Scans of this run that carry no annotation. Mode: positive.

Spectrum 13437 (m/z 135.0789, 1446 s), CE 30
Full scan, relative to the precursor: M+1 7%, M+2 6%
84.032   10, 93.045   100, 94.053   87, 95.061   3, 107.086   3, 108.043   6, 135.079   65

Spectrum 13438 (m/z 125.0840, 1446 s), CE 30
53.051   6, 61.935   5, 83.061   17, 84.064   16, 85.883   7, 108.045   6, 125.084   100

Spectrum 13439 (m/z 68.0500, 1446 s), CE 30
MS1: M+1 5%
67.030   1, 68.027   10, 68.033   46, 68.050   100, 68.086   1

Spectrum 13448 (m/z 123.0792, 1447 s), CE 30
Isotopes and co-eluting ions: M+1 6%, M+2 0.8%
82.053   100

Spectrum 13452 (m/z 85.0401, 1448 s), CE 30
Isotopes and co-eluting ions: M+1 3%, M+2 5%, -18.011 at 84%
57.034   1, 57.053   1, 57.070   1, 67.055   1, 68.025   1, 85.040   100

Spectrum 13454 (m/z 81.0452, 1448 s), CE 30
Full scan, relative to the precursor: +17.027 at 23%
54.035   100, 79.055   4, 81.045   37

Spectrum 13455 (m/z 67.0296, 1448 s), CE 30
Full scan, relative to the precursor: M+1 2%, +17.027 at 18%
66.993   1, 67.030   100, 67.055   1, 67.065   1

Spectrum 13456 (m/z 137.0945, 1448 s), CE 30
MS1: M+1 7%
54.034   18, 55.042   100, 68.050   6, 93.070   5, 95.061   12, 95.086   4, 96.056   4, 109.064   4, 110.071   4, 137.095   42

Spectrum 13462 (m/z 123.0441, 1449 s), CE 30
82.053   100

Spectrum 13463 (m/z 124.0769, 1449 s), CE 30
72.096   14, 75.986   12, 82.053   29, 83.056   52, 83.061   100, 83.090   14, 92.874   16

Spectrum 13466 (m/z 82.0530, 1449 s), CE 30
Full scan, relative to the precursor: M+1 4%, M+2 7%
53.020   14, 54.034   43, 55.018   15, 55.038   100, 67.030   22, 67.042   16, 82.053   98

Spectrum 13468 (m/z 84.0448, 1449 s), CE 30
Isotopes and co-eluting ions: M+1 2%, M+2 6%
56.050   29, 84.045   100

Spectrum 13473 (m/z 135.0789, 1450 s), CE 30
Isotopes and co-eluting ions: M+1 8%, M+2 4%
68.038   4, 84.032   10, 93.045   100, 94.053   90, 107.086   4, 108.043   8, 135.079   63

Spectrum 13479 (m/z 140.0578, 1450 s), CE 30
57.045   5, 58.029   100, 69.993   10, 81.021   43, 98.072   4, 99.032   9, 99.056   28, 122.047   6, 140.058   100

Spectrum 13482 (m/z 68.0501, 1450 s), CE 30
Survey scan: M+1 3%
67.030   1, 68.027   10, 68.033   46, 68.050   100

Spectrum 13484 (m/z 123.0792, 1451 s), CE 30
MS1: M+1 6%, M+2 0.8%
82.053   100

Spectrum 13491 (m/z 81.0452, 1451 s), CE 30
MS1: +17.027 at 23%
54.035   100, 79.055   4, 81.045   35

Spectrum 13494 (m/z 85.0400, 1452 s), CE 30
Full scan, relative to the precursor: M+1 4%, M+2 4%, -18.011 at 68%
56.050   1, 57.034   2, 57.053   1, 57.071   1, 67.055   2, 68.025   1, 85.040   100

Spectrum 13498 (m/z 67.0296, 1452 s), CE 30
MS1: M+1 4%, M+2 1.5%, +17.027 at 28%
66.993   1, 67.030   100, 67.055   1, 67.065   1

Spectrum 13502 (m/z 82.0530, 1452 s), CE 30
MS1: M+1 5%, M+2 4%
54.034   33, 55.038   82, 67.030   21, 82.053   100

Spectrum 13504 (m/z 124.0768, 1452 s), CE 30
82.053   26, 83.056   38, 83.061   100, 105.007   11

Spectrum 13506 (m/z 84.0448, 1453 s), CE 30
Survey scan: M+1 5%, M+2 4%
53.003   1, 56.050   33, 84.045   100

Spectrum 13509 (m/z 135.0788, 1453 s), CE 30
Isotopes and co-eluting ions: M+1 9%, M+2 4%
84.032   10, 93.045   100, 94.053   83, 107.086   3, 108.043   8, 135.079   59

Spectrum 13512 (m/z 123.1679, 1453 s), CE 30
82.053   100

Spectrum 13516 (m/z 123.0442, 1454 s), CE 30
82.053   100

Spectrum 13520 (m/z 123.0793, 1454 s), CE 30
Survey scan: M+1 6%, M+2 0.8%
82.053   100

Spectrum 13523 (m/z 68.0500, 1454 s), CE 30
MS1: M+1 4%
67.030   1, 68.027   11, 68.033   48, 68.050   100, 68.086   1

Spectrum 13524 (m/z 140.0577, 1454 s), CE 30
57.045   4, 58.029   93, 69.993   10, 81.021   37, 98.072   3, 99.032   8, 99.056   26, 122.048   6, 140.058   100

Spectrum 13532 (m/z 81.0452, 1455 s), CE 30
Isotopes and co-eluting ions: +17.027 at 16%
54.035   100, 79.055   4, 81.045   35

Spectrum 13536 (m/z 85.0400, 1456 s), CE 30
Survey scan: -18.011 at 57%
57.034   1, 57.054   1, 57.071   1, 67.055   1, 68.025   1, 85.040   100

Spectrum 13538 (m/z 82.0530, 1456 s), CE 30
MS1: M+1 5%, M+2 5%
53.906   16, 54.034   44, 55.019   16, 55.038   75, 82.053   100

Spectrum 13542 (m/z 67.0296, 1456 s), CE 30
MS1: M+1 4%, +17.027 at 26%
67.030   100, 67.055   1

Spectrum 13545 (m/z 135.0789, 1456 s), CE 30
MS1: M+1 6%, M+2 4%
84.032   10, 93.045   100, 94.053   97, 95.061   4, 107.086   4, 108.043   6, 135.079   59

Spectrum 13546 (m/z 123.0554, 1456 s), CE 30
82.053   100

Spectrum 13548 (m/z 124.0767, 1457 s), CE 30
82.053   39, 83.056   41, 83.061   100, 110.142   14

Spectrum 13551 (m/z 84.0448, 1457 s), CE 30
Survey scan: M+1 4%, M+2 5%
53.003   1, 56.050   29, 84.045   100

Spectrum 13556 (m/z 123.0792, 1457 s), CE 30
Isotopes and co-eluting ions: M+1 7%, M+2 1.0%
82.053   100

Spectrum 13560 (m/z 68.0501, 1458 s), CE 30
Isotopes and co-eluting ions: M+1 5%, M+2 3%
67.030   1, 68.027   11, 68.033   45, 68.050   100

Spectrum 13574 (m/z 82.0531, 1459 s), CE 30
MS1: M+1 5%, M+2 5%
54.034   29, 55.038   59, 82.053   100

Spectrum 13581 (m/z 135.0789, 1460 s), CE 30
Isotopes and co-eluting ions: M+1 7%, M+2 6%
84.032   11, 93.045   100, 94.053   82, 108.043   8, 135.079   60

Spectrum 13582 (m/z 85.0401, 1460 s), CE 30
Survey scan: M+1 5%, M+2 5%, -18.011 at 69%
56.050   1, 57.034   1, 57.054   1, 57.070   1, 67.055   1, 68.025   1, 85.040   100

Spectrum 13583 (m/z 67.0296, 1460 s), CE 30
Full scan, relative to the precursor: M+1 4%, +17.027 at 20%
67.030   100, 67.055   1

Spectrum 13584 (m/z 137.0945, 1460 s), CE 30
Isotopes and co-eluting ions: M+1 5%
54.034   21, 55.042   100, 68.050   5, 81.070   4, 93.070   5, 95.061   14, 96.056   5, 109.064   3, 110.071   4, 137.095   48

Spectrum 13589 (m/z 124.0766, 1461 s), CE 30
82.053   22, 83.056   28, 83.061   100

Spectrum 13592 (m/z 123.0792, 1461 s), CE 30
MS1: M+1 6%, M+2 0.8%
82.053   100

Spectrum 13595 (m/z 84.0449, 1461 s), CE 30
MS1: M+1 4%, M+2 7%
53.003   1, 56.050   27, 84.045   100

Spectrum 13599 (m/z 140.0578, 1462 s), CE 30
58.029   100, 69.993   8, 81.021   41, 99.032   5, 99.056   30, 122.048   7, 140.058   77

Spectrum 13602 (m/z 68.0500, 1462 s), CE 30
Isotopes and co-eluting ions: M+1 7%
67.030   1, 68.027   11, 68.033   44, 68.050   100

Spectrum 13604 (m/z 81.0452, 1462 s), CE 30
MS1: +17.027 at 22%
54.035   100, 79.055   4, 81.045   34

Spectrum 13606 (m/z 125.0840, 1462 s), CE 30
56.913   5, 83.056   9, 83.061   17, 84.064   26, 87.999   5, 125.084   100

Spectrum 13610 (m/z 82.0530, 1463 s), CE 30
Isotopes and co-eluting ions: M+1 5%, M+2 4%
54.034   32, 55.038   54, 67.946   14, 78.977   16, 82.053   100

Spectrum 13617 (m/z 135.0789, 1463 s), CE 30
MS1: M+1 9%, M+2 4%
84.032   11, 93.045   100, 94.053   81, 95.061   3, 107.086   4, 108.043   7, 135.079   62

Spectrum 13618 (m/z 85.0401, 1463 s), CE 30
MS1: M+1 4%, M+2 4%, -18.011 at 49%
57.034   2, 57.045   1, 57.054   1, 57.071   1, 67.055   1, 85.040   100

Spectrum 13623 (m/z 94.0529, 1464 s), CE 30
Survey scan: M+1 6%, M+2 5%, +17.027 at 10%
52.019   67, 53.027   86, 54.034   12, 66.034   4, 67.042   45, 68.038   5, 70.029   9, 83.025   3, 84.032   11, 94.053   100

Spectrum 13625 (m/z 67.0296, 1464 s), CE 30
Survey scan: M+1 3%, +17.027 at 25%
66.994   1, 67.030   100, 67.055   1, 67.065   1

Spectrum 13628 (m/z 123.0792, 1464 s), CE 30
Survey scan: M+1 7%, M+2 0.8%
82.053   100

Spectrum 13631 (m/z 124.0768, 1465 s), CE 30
82.053   30, 83.056   62, 83.061   100

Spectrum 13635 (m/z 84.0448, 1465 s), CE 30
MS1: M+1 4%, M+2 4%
53.003   1, 56.050   28, 84.045   100

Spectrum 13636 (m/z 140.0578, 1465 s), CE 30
57.045   5, 58.029   100, 69.993   7, 81.021   40, 98.072   3, 99.032   6, 99.056   32, 122.048   7, 140.058   91

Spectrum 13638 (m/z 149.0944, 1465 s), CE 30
65.039   6, 67.030   100, 108.068   10, 121.028   25, 121.040   8

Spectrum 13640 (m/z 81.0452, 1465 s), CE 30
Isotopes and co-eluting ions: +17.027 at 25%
54.035   100, 79.055   3, 81.045   32

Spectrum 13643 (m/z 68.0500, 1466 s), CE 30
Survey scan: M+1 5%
67.030   1, 68.027   9, 68.033   44, 68.050   100, 68.086   1

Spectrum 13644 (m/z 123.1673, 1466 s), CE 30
82.053   100

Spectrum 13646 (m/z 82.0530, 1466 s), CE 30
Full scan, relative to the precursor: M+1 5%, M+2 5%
53.983   12, 54.034   45, 55.038   70, 66.017   13, 74.973   17, 82.053   100

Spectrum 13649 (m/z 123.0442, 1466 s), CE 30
82.053   100

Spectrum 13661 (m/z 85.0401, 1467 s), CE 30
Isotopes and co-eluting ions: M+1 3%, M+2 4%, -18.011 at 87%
56.050   1, 57.034   2, 57.045   1, 57.053   1, 67.055   1, 68.025   1, 85.040   100

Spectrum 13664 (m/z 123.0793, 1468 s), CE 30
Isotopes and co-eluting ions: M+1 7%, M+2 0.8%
82.053   100

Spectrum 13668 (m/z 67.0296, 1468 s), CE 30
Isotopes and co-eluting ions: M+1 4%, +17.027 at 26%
67.030   100, 67.055   1

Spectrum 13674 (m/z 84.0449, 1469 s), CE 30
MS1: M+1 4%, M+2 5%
53.003   1, 56.050   28, 84.045   100

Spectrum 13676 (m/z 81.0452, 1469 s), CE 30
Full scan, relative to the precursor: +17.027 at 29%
54.035   100, 79.055   3, 81.045   34

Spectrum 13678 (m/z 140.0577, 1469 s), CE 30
57.045   4, 58.029   100, 69.993   6, 81.021   33, 98.071   3, 99.032   6, 99.056   30, 122.047   8, 140.058   71

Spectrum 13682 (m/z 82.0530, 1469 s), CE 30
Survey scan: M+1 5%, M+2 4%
53.998   18, 54.034   39, 55.038   65, 63.948   17, 82.053   100

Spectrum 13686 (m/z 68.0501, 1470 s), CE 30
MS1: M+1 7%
67.030   1, 68.027   10, 68.033   48, 68.050   100

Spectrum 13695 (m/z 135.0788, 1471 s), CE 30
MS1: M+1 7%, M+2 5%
83.024   4, 84.032   9, 93.045   100, 94.053   88, 108.043   6, 135.079   59

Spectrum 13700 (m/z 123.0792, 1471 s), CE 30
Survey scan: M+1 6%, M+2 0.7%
82.053   100, 123.079   4

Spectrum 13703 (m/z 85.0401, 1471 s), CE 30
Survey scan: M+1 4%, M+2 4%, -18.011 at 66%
57.034   1, 57.053   1, 57.071   1, 67.055   1, 85.040   100

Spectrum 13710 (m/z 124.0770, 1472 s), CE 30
82.053   30, 83.056   54, 83.061   100

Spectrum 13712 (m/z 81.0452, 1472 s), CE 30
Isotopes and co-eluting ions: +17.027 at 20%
54.035   100, 79.055   4, 81.045   34

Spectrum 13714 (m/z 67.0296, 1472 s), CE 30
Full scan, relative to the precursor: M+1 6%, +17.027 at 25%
67.030   100, 67.055   1

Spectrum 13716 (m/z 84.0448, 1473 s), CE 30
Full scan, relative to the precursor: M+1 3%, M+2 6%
53.003   1, 56.050   31, 84.045   100

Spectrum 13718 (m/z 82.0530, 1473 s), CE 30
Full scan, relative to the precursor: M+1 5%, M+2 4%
54.034   55, 55.038   86, 67.030   21, 82.053   100

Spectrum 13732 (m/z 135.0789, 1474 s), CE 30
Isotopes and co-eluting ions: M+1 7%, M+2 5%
68.037   3, 83.024   3, 84.032   10, 93.045   100, 94.053   83, 107.086   4, 108.043   10, 108.068   3, 135.079   63

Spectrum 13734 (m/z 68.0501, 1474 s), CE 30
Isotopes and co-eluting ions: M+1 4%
67.030   1, 68.027   10, 68.033   44, 68.050   100

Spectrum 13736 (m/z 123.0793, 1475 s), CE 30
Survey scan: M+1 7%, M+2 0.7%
82.053   100

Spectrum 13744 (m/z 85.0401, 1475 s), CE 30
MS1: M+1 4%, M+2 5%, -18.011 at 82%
57.034   1, 57.053   1, 67.055   1, 85.040   100

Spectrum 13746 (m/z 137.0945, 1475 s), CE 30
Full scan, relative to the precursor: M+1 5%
54.035   23, 55.042   100, 68.050   4, 93.070   5, 95.061   13, 96.056   3, 109.064   3, 137.095   45

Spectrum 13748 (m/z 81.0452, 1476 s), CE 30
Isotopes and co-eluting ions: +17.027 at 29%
54.035   100, 79.055   4, 81.045   36

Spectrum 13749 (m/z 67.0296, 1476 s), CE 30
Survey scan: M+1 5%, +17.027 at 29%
66.993   1, 67.030   100, 67.055   1, 67.065   1

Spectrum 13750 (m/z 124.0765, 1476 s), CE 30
59.976   13, 69.987   12, 82.053   22, 83.056   47, 83.061   100, 111.990   12

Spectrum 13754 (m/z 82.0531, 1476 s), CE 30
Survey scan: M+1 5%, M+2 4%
54.034   31, 55.038   72, 67.030   27, 72.016   13, 82.053   100

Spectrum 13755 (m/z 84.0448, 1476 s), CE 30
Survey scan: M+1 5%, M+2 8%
56.050   28, 84.045   100

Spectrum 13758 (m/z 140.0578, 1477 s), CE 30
58.029   100, 69.993   6, 81.021   40, 98.072   3, 99.032   6, 99.056   27, 122.047   8, 140.058   81

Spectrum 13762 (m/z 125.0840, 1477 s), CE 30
83.061   20, 84.064   20, 125.084   100

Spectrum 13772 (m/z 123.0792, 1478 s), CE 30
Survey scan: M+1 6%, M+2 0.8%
82.053   100, 123.079   3

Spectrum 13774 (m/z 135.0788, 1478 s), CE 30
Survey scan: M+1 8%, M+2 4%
84.032   12, 93.045   100, 94.053   91, 95.061   4, 107.086   4, 108.043   7, 135.079   62

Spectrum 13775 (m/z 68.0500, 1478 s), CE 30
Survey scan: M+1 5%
67.030   1, 68.027   9, 68.033   44, 68.050   100

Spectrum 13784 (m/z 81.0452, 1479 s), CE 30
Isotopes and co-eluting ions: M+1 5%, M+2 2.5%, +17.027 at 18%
54.035   100, 79.055   4, 81.045   36

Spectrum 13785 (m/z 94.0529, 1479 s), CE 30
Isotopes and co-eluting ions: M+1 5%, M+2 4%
52.019   61, 53.027   80, 54.034   15, 66.034   4, 66.047   3, 67.042   34, 68.037   4, 70.029   13, 84.032   11, 94.053   100

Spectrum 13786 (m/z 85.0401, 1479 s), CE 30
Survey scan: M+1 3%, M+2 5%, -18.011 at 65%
56.050   1, 57.034   2, 57.053   1, 57.070   1, 67.055   1, 85.040   100

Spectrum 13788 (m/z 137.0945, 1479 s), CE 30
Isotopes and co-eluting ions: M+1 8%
54.035   23, 55.042   100, 68.050   4, 93.070   4, 95.061   11, 95.086   3, 96.056   4, 137.095   46

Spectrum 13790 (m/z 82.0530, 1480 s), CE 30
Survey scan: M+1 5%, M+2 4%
54.034   49, 55.038   65, 67.030   22, 82.053   100

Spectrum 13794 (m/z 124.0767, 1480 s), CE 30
82.053   20, 83.057   58, 83.061   100

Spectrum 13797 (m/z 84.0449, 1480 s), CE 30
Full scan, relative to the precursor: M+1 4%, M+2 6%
56.050   29, 84.045   100

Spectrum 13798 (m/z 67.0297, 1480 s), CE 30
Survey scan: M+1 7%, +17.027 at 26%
65.039   1, 67.030   100

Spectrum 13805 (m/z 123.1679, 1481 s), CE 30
82.053   100

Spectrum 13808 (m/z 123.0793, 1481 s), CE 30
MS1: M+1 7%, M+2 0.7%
82.053   100

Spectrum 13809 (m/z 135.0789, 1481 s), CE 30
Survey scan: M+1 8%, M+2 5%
84.032   11, 93.045   100, 94.053   83, 95.061   3, 107.086   4, 108.043   8, 135.079   61

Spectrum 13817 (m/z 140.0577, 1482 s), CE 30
57.045   3, 58.029   98, 69.993   7, 81.021   39, 98.071   3, 99.032   8, 99.056   29, 122.047   8, 140.058   100

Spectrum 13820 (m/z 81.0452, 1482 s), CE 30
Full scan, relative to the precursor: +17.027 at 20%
54.035   100, 79.055   4, 81.045   32

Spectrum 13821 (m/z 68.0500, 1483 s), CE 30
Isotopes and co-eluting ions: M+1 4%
67.030   1, 68.027   10, 68.033   44, 68.050   100

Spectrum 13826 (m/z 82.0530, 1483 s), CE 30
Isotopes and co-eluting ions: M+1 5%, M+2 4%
53.998   17, 54.034   60, 55.038   100, 59.956   10, 67.030   12, 69.009   10, 82.053   91

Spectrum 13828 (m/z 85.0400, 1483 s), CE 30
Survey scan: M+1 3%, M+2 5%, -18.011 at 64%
57.034   1, 57.053   1, 57.071   1, 67.055   1, 85.040   100

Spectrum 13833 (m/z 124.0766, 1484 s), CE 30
61.037   9, 66.915   9, 82.053   26, 83.056   48, 83.061   100

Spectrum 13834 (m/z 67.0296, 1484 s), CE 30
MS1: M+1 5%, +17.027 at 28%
67.030   100, 67.055   1, 67.065   1

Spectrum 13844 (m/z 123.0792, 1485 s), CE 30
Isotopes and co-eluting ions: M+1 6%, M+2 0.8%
82.053   100

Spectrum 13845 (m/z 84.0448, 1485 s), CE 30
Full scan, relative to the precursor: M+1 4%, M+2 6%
56.050   29, 84.045   100

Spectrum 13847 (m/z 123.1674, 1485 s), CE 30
82.053   100

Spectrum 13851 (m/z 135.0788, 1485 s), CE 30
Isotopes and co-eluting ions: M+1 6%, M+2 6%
68.037   3, 84.032   10, 93.045   100, 94.053   89, 95.061   3, 107.086   4, 108.043   8, 135.079   63

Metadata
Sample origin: Mus musculus
Acquired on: Thermo Q Exactive HF-X Orbitrap
Run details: method: HILIC positive mode; extract: acetonitrile/methanol/water 4/4/2; treatment: fasting 18 h; material: Liver; genotype: hepatic Pptc7 knockout
Project: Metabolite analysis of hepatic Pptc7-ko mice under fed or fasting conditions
